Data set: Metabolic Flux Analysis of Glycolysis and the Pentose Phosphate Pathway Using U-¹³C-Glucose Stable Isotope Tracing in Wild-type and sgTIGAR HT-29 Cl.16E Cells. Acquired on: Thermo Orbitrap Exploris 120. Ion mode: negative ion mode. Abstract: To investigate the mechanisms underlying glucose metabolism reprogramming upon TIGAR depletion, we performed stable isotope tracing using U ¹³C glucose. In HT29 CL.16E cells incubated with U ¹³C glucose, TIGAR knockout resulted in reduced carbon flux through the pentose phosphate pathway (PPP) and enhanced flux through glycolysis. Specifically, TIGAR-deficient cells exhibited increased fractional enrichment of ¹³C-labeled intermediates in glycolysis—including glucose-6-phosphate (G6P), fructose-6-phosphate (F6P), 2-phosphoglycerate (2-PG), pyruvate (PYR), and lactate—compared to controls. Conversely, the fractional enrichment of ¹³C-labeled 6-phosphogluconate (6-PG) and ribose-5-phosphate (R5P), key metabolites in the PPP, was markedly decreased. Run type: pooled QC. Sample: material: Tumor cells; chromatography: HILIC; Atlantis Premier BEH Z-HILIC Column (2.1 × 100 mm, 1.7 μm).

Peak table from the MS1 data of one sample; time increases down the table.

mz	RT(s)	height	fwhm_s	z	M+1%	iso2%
99.926	30	9.1e4	4	-	-	-
151.040	30	7.6e4	2	-	-	-
100.946	30	7.3e4	2	-	-	-
86.000	30	2.1e5	7	-	-	-
119.017	30	1.3e5	24	-	-	-
109.016	30	7.0e4	10	-	-	-
107.025	30	5.4e4	1	-	-	-
138.056	30	4.7e4	2	-	-	-
80.002	31	2.0e5	4	1	4	-
96.020	31	1.8e5	7	-	-	-
145.041	31	1.0e5	2	-	-	-
143.916	31	9.1e4	6	-	-	-
98.025	31	8.6e4	4	-	-	-
79.018	31	5.3e4	21	-	-	-
134.011	31	4.7e4	8	-	-	-
112.999	31	4.6e4	13	-	-	-
99.009	31	3.8e4	5	-	-	-
119.036	31	3.2e4	74	-	-	-
124.040	31	2.2e4	5	-	-	-
159.056	31	1.2e5	2	-	-	-
121.016	31	1.1e5	8	-	-	-
145.027	31	1.1e5	6	-	-	-
104.013	31	9.3e4	6	-	-	-
122.061	31	6.3e4	2	-	-	-
112.015	31	5.9e4	5	-	-	-
136.026	31	5.8e4	30	-	-	-
108.032	31	4.9e4	14	-	-	-
92.013	31	4.7e4	42	-	-	-
103.018	31	2.6e4	9	-	-	-
91.030	32	8.2e4	5	-	-	-
109.016	32	6.9e4	5	-	-	-
111.020	32	6.1e4	4	-	-	-
153.869	32	6.0e4	4	-	-	-
90.010	32	5.7e4	5	-	-	-
155.866	32	3.9e4	4	-	-	-
79.000	32	2.9e4	1	-	-	-
129.056	32	1.9e5	6	1	7	-
136.892	32	1.9e5	4	-	-	-
92.025	32	1.2e5	7	-	-	-
118.016	32	1.1e5	21	-	-	-
